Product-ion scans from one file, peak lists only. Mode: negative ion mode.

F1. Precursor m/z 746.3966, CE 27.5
> 61.987 = 100

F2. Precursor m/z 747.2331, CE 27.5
> 59.013 = 3
> 120.995 = 100
> 175.039 = 3

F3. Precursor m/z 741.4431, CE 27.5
> 59.012 = 4
> 61.987 = 7
> 71.013 = 3
> 83.049 = 4
> 101.023 = 2
> 163.112 = 3
> 195.138 = 14
> 209.118 = 81
> 210.121 = 6
> 227.128 = 9
> 253.093 = 16
> 277.217 = 13
> 295.228 = 100
> 296.231 = 9

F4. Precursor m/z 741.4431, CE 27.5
> 59.012 = 3
> 71.013 = 3
> 83.049 = 5
> 101.023 = 2
> 163.112 = 4
> 195.138 = 6
> 209.118 = 100
> 210.121 = 7
> 227.128 = 9
> 235.082 = 2
> 253.093 = 10
> 277.217 = 6
> 295.228 = 46
> 296.231 = 5

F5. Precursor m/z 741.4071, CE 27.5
> 59.012 = 9
> 71.013 = 6
> 101.023 = 5
> 151.112 = 14
> 169.123 = 77
> 197.118 = 19
> 209.118 = 17
> 213.113 = 10
> 227.128 = 5
> 253.093 = 7
> 295.228 = 15
> 309.207 = 6
> 449.203 = 5
> 741.406 = 100

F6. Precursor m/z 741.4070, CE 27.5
> 59.012 = 8
> 71.013 = 7
> 89.023 = 5
> 97.065 = 5
> 101.023 = 6
> 151.112 = 18
> 169.123 = 93
> 197.118 = 15
> 209.118 = 16
> 213.113 = 14
> 253.093 = 6
> 309.207 = 8
> 449.202 = 8
> 741.407 = 100

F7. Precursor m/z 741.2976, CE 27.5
> 59.012 = 11
> 71.013 = 8
> 89.023 = 10
> 113.023 = 4
> 119.034 = 5
> 125.023 = 4
> 131.049 = 4
> 135.029 = 4
> 147.044 = 5
> 174.032 = 10
> 175.039 = 100
> 176.043 = 4
> 179.056 = 7
> 355.104 = 4

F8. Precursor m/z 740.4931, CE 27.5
> 61.987 = 100
> 679.502 = 2
> 680.506 = 4

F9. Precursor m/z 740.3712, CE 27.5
> 61.987 = 100
> 209.118 = 10
> 211.133 = 3
> 227.129 = 2
> 253.092 = 2
> 293.212 = 2
> 295.228 = 7

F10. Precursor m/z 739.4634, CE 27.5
> 59.012 = 29
> 71.012 = 54
> 73.028 = 15
> 83.012 = 10
> 85.028 = 32
> 101.023 = 28
> 113.023 = 10
> 131.034 = 100
> 277.217 = 12
> 281.248 = 18
> 397.134 = 21
> 607.421 = 18
> 651.411 = 8
> 739.464 = 38

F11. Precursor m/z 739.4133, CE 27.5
> 59.012 = 33
> 71.012 = 57
> 73.028 = 14
> 83.013 = 10
> 85.028 = 36
> 89.023 = 9
> 101.023 = 29
> 113.023 = 11
> 131.034 = 100
> 277.217 = 9
> 281.248 = 23
> 397.135 = 32
> 415.146 = 10
> 607.422 = 18

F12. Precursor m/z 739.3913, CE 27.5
> 59.012 = 2
> 60.992 = 16
> 61.987 = 4
> 87.008 = 2
> 88.003 = 2
> 88.987 = 100
> 89.023 = 21
> 191.055 = 3
> 224.047 = 5
> 333.069 = 3
> 414.093 = 2

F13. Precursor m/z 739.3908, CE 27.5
> 59.013 = 2
> 60.992 = 16
> 61.987 = 10
> 78.958 = 5
> 87.008 = 2
> 88.003 = 2
> 88.987 = 100
> 89.023 = 25
> 325.034 = 2
> 371.244 = 3
> 533.296 = 3

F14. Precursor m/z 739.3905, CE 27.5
> 59.012 = 5
> 71.012 = 6
> 83.049 = 5
> 151.112 = 5
> 169.123 = 20
> 209.118 = 100
> 210.121 = 14
> 227.129 = 10
> 253.093 = 12
> 289.181 = 10
> 293.212 = 37
> 309.207 = 6
> 310.210 = 5
> 739.392 = 26

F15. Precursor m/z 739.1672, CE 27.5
> 109.028 = 28
> 123.044 = 13
> 125.023 = 15
> 133.029 = 17
> 137.023 = 22
> 161.023 = 29
> 177.018 = 100
> 289.072 = 53
> 339.051 = 26
> 435.073 = 12
> 449.088 = 16
> 451.102 = 11
> 587.120 = 22
> 739.168 = 15

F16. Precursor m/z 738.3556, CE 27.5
> 61.987 = 100

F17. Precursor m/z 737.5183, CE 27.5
> 59.012 = 14
> 81.033 = 4
> 83.049 = 13
> 224.176 = 2
> 225.160 = 11
> 451.329 = 6
> 677.497 = 100
> 678.500 = 20

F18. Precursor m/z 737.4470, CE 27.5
> 59.012 = 7
> 61.987 = 6
> 71.013 = 4
> 101.023 = 4
> 195.138 = 22
> 205.123 = 8
> 223.133 = 89
> 224.137 = 6
> 253.092 = 18
> 277.217 = 15
> 293.213 = 4
> 295.228 = 100
> 296.231 = 9
> 459.223 = 9

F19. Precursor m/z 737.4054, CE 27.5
> 59.012 = 21
> 78.958 = 100
> 152.995 = 48
> 195.138 = 9
> 207.102 = 13
> 209.118 = 23
> 211.133 = 10
> 225.113 = 8
> 289.181 = 20
> 291.196 = 13
> 293.212 = 44
> 429.204 = 19
> 443.184 = 19
> 737.403 = 56

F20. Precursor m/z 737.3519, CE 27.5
> 59.013 = 10
> 61.987 = 100
> 71.013 = 7
> 75.008 = 9
> 79.956 = 9
> 80.964 = 16
> 103.003 = 11
> 103.039 = 9
> 197.118 = 19
> 209.118 = 44
> 223.133 = 15
> 300.999 = 11
> 309.208 = 11
> 737.347 = 13

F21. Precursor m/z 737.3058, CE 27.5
> 71.012 = 7
> 78.985 = 6
> 79.956 = 11
> 80.964 = 61
> 94.980 = 15
> 122.975 = 4
> 134.975 = 5
> 148.990 = 5
> 152.985 = 6
> 164.985 = 12
> 209.117 = 4
> 225.007 = 23
> 509.167 = 5
> 737.305 = 100

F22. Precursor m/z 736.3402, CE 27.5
> 61.987 = 100
> 88.987 = 7

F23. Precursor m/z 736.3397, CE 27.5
> 59.012 = 2
> 61.987 = 100
> 71.013 = 4
> 207.102 = 2
> 209.118 = 4
> 211.133 = 3
> 225.113 = 7
> 277.217 = 2
> 289.181 = 3
> 293.212 = 5
> 397.136 = 3

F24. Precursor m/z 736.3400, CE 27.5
> 61.987 = 100

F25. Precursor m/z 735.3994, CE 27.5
> 71.013 = 7
> 78.985 = 7
> 79.956 = 12
> 80.964 = 73
> 87.007 = 4
> 94.980 = 18
> 134.975 = 5
> 148.990 = 7
> 152.985 = 6
> 164.985 = 13
> 206.996 = 4
> 225.007 = 19
> 255.232 = 3
> 735.398 = 100

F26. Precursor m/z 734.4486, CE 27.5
> 61.987 = 6
> 80.964 = 4
> 202.071 = 2
> 471.348 = 100
> 472.351 = 17

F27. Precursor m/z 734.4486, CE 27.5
> 61.987 = 11
> 80.964 = 2
> 202.071 = 2
> 209.118 = 3
> 471.348 = 100
> 472.351 = 17

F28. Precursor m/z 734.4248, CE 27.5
> 61.987 = 16
> 78.958 = 23
> 83.049 = 5
> 140.011 = 7
> 195.138 = 22
> 209.118 = 80
> 227.128 = 8
> 277.217 = 19
> 289.181 = 16
> 295.228 = 100
> 296.231 = 9
> 307.192 = 12
> 702.399 = 16
> 734.425 = 60

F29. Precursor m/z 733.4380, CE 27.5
> 59.012 = 14
> 71.013 = 17
> 75.007 = 18
> 85.028 = 22
> 87.007 = 8
> 99.008 = 12
> 113.023 = 20
> 201.113 = 34
> 209.118 = 33
> 255.233 = 44
> 689.411 = 12
> 715.427 = 55
> 716.430 = 10
> 733.438 = 100

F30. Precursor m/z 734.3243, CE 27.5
> 61.987 = 100

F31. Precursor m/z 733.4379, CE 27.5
> 59.012 = 16
> 71.013 = 18
> 75.007 = 18
> 85.028 = 25
> 87.008 = 8
> 99.008 = 12
> 113.023 = 22
> 201.113 = 19
> 209.118 = 18
> 255.233 = 86
> 689.412 = 13
> 715.427 = 56
> 716.430 = 13
> 733.438 = 100

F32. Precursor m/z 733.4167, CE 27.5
> 59.012 = 7
> 71.013 = 5
> 111.080 = 8
> 167.107 = 4
> 179.143 = 4
> 195.138 = 15
> 205.123 = 10
> 223.133 = 86
> 224.137 = 5
> 253.092 = 9
> 291.197 = 100
> 292.200 = 10
> 459.224 = 9
> 527.286 = 7

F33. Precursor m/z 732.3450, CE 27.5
> 61.987 = 100

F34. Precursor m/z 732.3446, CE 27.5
> 61.987 = 100

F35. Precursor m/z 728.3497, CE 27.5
> 61.987 = 100

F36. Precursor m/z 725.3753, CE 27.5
> 59.012 = 12
> 71.013 = 2
> 101.023 = 3
> 167.107 = 3
> 179.143 = 4
> 195.138 = 10
> 197.118 = 15
> 205.123 = 9
> 223.133 = 100
> 224.137 = 7
> 235.082 = 3
> 253.093 = 6
> 309.207 = 5
> 459.223 = 14

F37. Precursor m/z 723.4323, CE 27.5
> 59.012 = 4
> 61.987 = 6
> 183.138 = 6
> 195.139 = 5
> 209.118 = 19
> 211.133 = 100
> 212.137 = 4
> 223.133 = 3
> 253.093 = 14
> 275.202 = 4
> 277.217 = 10
> 293.212 = 60
> 294.215 = 4
> 447.224 = 4

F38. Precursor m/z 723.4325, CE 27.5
> 59.013 = 4
> 71.012 = 4
> 83.049 = 4
> 101.023 = 3
> 163.112 = 2
> 209.118 = 79
> 210.121 = 5
> 227.128 = 9
> 235.082 = 5
> 253.092 = 9
> 277.217 = 100
> 278.220 = 9

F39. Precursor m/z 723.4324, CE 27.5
> 59.012 = 2
> 71.012 = 2
> 83.049 = 4
> 101.023 = 2
> 163.112 = 4
> 165.128 = 2
> 209.118 = 100
> 210.121 = 6
> 227.128 = 10
> 253.092 = 7
> 277.217 = 47
> 278.220 = 4

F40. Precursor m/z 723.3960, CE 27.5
> 59.012 = 3
> 60.992 = 16
> 61.987 = 7
> 78.958 = 4
> 87.007 = 3
> 88.003 = 3
> 88.987 = 100
> 89.023 = 25
> 501.321 = 7

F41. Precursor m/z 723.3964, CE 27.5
> 60.992 = 16
> 61.987 = 9
> 78.958 = 2
> 87.008 = 2
> 88.003 = 2
> 88.987 = 100
> 89.023 = 18

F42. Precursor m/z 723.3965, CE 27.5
> 59.013 = 28
> 61.987 = 10
> 71.013 = 2
> 175.040 = 3
> 455.316 = 6
> 471.311 = 2
> 483.312 = 4
> 501.322 = 100
> 502.325 = 15

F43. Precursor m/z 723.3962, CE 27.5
> 59.012 = 25
> 61.987 = 3
> 71.013 = 2
> 101.023 = 2
> 495.312 = 3
> 501.322 = 100
> 502.325 = 18

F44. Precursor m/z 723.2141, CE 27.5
> 119.013 = 6
> 134.036 = 15
> 160.016 = 16
> 175.003 = 32
> 175.039 = 22
> 190.026 = 77
> 191.031 = 5
> 193.050 = 15
> 205.050 = 100
> 206.053 = 5
> 235.061 = 5
> 499.146 = 5
> 517.156 = 18
> 723.212 = 9

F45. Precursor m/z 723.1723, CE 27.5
> 109.028 = 29
> 123.044 = 22
> 125.023 = 33
> 133.028 = 100
> 137.023 = 46
> 161.023 = 59
> 177.018 = 94
> 178.026 = 32
> 193.050 = 25
> 271.061 = 58
> 289.072 = 86
> 369.098 = 67
> 433.093 = 26
> 571.124 = 33

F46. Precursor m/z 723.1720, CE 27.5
> 109.028 = 32
> 123.044 = 24
> 125.023 = 54
> 137.023 = 31
> 161.024 = 65
> 177.018 = 59
> 245.082 = 21
> 271.061 = 57
> 289.072 = 100
> 433.092 = 31
> 451.104 = 18
> 553.114 = 34
> 571.123 = 45
> 723.168 = 38

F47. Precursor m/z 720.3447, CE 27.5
> 61.987 = 100

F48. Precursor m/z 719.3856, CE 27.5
> 59.012 = 7
> 61.987 = 36
> 71.013 = 9
> 175.039 = 9
> 209.118 = 100
> 210.121 = 7
> 224.048 = 5
> 227.128 = 11
> 233.053 = 9
> 253.092 = 15
> 273.171 = 82
> 274.174 = 6
> 293.212 = 7
> 395.089 = 6

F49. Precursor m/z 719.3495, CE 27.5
> 59.012 = 6
> 61.987 = 6
> 69.033 = 5
> 71.012 = 5
> 83.049 = 5
> 101.023 = 5
> 163.112 = 4
> 179.107 = 8
> 197.118 = 71
> 209.118 = 64
> 227.128 = 4
> 687.323 = 100
> 688.326 = 22
> 719.349 = 23

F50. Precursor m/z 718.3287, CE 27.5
> 61.987 = 100

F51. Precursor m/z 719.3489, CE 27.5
> 59.013 = 10
> 71.013 = 10
> 87.007 = 9
> 101.023 = 8
> 115.003 = 8
> 169.122 = 40
> 175.024 = 14
> 197.118 = 77
> 209.118 = 100
> 210.121 = 8
> 227.128 = 9
> 687.322 = 83
> 688.326 = 16
> 719.349 = 72

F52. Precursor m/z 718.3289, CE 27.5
> 61.987 = 100

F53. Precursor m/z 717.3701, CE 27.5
> 59.013 = 6
> 61.987 = 32
> 71.012 = 4
> 78.958 = 3
> 96.959 = 4
> 171.102 = 4
> 183.138 = 6
> 209.118 = 67
> 211.133 = 100
> 212.138 = 6
> 227.128 = 11
> 253.093 = 7
> 271.155 = 4
> 447.223 = 9

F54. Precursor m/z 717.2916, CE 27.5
> 61.988 = 17
> 71.013 = 14
> 99.044 = 47
> 107.049 = 11
> 120.995 = 14
> 179.071 = 19
> 313.108 = 20
> 342.111 = 17
> 357.134 = 48
> 519.202 = 32
> 537.213 = 100
> 538.215 = 18
> 699.280 = 22
> 717.290 = 23

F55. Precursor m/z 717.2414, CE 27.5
> 59.012 = 100
> 61.987 = 5
> 496.138 = 13
> 497.143 = 10
> 510.152 = 4
> 511.160 = 9
> 544.158 = 5
> 567.187 = 11
> 571.182 = 12
> 599.215 = 35
> 600.217 = 8
> 657.220 = 18
> 658.224 = 5
> 717.241 = 75

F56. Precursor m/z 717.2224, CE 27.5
> 61.987 = 13
> 120.995 = 100
> 125.023 = 2
> 301.000 = 2
> 357.264 = 4

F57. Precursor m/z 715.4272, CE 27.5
> 59.013 = 11
> 71.013 = 13
> 72.992 = 5
> 75.007 = 16
> 85.028 = 16
> 87.007 = 5
> 95.013 = 4
> 99.008 = 9
> 113.023 = 18
> 209.118 = 25
> 255.233 = 67
> 256.236 = 5
> 505.302 = 4
> 715.427 = 100

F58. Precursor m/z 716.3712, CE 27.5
> 61.987 = 100

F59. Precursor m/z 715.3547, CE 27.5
> 59.012 = 6
> 61.987 = 19
> 71.012 = 4
> 78.958 = 4
> 83.049 = 3
> 137.024 = 4
> 165.018 = 4
> 201.113 = 7
> 202.116 = 3
> 209.118 = 100
> 210.120 = 7
> 227.128 = 9
> 253.093 = 6
> 294.217 = 3

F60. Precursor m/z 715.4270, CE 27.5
> 59.012 = 8
> 71.012 = 11
> 72.992 = 3
> 75.007 = 12
> 85.028 = 13
> 87.008 = 5
> 95.013 = 3
> 99.008 = 8
> 113.023 = 15
> 163.112 = 3
> 209.118 = 36
> 227.128 = 4
> 255.233 = 28
> 715.427 = 100

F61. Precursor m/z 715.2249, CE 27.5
> 61.987 = 65
> 107.013 = 6
> 121.028 = 5
> 151.003 = 21
> 169.014 = 5
> 178.998 = 11
> 243.029 = 5
> 255.029 = 16
> 271.025 = 26
> 300.027 = 35
> 301.035 = 100
> 302.038 = 8
> 463.088 = 6
> 715.228 = 22

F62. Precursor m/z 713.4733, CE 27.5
> 59.012 = 3
> 71.012 = 3
> 96.959 = 4
> 109.028 = 2
> 119.048 = 1
> 125.023 = 2
> 133.028 = 1
> 135.044 = 3
> 161.023 = 1
> 175.039 = 1
> 179.034 = 2
> 300.998 = 1
> 677.493 = 4
> 713.473 = 100

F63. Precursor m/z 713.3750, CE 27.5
> 59.012 = 17
> 61.987 = 7
> 71.012 = 4
> 89.023 = 4
> 183.138 = 5
> 195.138 = 8
> 205.123 = 7
> 211.133 = 100
> 212.137 = 5
> 223.133 = 72
> 224.136 = 3
> 253.093 = 8
> 447.224 = 7
> 459.224 = 10

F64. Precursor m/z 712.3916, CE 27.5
> 61.987 = 100

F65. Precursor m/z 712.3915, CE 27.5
> 59.012 = 2
> 61.987 = 100
> 490.355 = 2

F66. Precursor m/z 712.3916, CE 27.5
> 61.987 = 100

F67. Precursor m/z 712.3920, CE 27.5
> 61.987 = 100

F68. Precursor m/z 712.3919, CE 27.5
> 61.987 = 100
> 490.353 = 2

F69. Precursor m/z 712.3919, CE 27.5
> 61.987 = 100
> 271.025 = 2
> 300.027 = 2
> 301.034 = 6
> 302.038 = 3

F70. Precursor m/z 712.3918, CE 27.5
> 61.987 = 100

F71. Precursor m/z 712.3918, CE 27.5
> 61.987 = 100
> 490.353 = 2

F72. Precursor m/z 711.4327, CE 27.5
> 59.012 = 17
> 61.987 = 23
> 149.060 = 13
> 175.039 = 4
> 193.050 = 3
> 373.259 = 2
> 489.358 = 100
> 490.362 = 18

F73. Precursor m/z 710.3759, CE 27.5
> 59.012 = 5
> 61.987 = 100
> 487.342 = 5
> 488.346 = 10

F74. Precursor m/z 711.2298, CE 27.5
> 59.013 = 3
> 61.987 = 3
> 131.049 = 5
> 165.055 = 2
> 174.032 = 14
> 175.039 = 100
> 176.043 = 5
> 391.140 = 3
> 489.359 = 10

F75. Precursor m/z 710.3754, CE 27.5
> 61.987 = 100

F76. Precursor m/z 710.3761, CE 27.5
> 59.013 = 2
> 61.987 = 100
> 488.341 = 3

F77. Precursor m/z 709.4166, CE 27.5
> 59.012 = 19
> 174.031 = 4
> 175.039 = 18
> 423.328 = 2
> 487.343 = 100
> 488.346 = 18

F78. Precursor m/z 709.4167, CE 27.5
> 59.012 = 28
> 61.987 = 5
> 75.008 = 2
> 487.343 = 100
> 488.346 = 18

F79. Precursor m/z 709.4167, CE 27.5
> 59.012 = 15
> 61.987 = 3
> 71.013 = 3
> 78.958 = 2
> 89.023 = 2
> 197.117 = 7
> 209.118 = 2
> 293.212 = 5
> 487.343 = 100
> 488.346 = 19

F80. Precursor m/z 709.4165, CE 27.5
> 59.012 = 4
> 71.012 = 4
> 89.023 = 3
> 101.023 = 3
> 169.122 = 7
> 195.138 = 5
> 197.117 = 100
> 198.121 = 6
> 223.133 = 4
> 253.092 = 14
> 275.201 = 5
> 293.212 = 62
> 294.215 = 8
> 433.207 = 4

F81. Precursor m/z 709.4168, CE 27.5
> 59.012 = 42
> 61.987 = 4
> 487.343 = 100
> 488.346 = 18

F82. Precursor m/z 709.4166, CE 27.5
> 59.013 = 36
> 61.987 = 9
> 487.343 = 100
> 488.346 = 18

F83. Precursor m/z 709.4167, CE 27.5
> 59.012 = 4
> 61.987 = 5
> 71.012 = 3
> 101.023 = 3
> 169.122 = 7
> 195.138 = 5
> 197.118 = 100
> 198.121 = 5
> 223.133 = 4
> 253.092 = 15
> 275.201 = 5
> 293.212 = 65
> 294.215 = 7
> 433.207 = 4

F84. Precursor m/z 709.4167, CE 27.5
> 59.012 = 36
> 61.987 = 7
> 311.223 = 3
> 487.343 = 100
> 488.346 = 18

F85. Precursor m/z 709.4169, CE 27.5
> 59.012 = 14
> 61.987 = 4
> 175.039 = 6
> 487.343 = 100
> 488.346 = 18

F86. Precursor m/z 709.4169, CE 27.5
> 59.012 = 38
> 61.987 = 7
> 71.013 = 2
> 101.023 = 3
> 174.031 = 3
> 175.039 = 24
> 487.343 = 100
> 488.346 = 18

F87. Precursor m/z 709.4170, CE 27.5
> 59.012 = 7
> 61.987 = 8
> 71.013 = 3
> 89.023 = 3
> 215.143 = 2
> 379.300 = 3
> 409.310 = 2
> 425.343 = 3
> 469.333 = 2
> 487.343 = 100
> 488.346 = 17

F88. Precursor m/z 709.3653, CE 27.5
> 59.013 = 33
> 61.987 = 24
> 71.013 = 26
> 75.007 = 79
> 89.023 = 25
> 101.023 = 20
> 113.023 = 9
> 113.096 = 18
> 119.034 = 9
> 293.212 = 100
> 294.216 = 9
> 397.135 = 14
> 415.146 = 16
> 487.343 = 9

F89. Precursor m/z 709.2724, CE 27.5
> 94.029 = 21
> 122.060 = 67
> 136.076 = 17
> 152.071 = 100
> 190.051 = 17
> 281.093 = 20
> 315.050 = 20
> 341.112 = 17
> 355.129 = 51
> 446.170 = 23
> 522.188 = 25
> 629.110 = 18
> 643.243 = 17
> 675.262 = 16

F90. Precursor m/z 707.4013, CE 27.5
> 59.012 = 17
> 61.987 = 11
> 71.012 = 2
> 78.958 = 9
> 152.995 = 4
> 209.118 = 2
> 423.328 = 3
> 485.327 = 100
> 486.330 = 17

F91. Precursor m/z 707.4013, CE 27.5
> 59.012 = 42
> 61.987 = 3
> 71.012 = 3
> 89.023 = 2
> 101.023 = 3
> 113.023 = 2
> 119.034 = 2
> 309.207 = 3
> 439.321 = 20
> 440.323 = 4
> 485.327 = 100
> 486.330 = 18

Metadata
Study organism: Carya illinoinensis
Acquired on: Q Exactive
Title: Reference metabolome of Carya illinoinensis, several tissues, redundant spectra removed
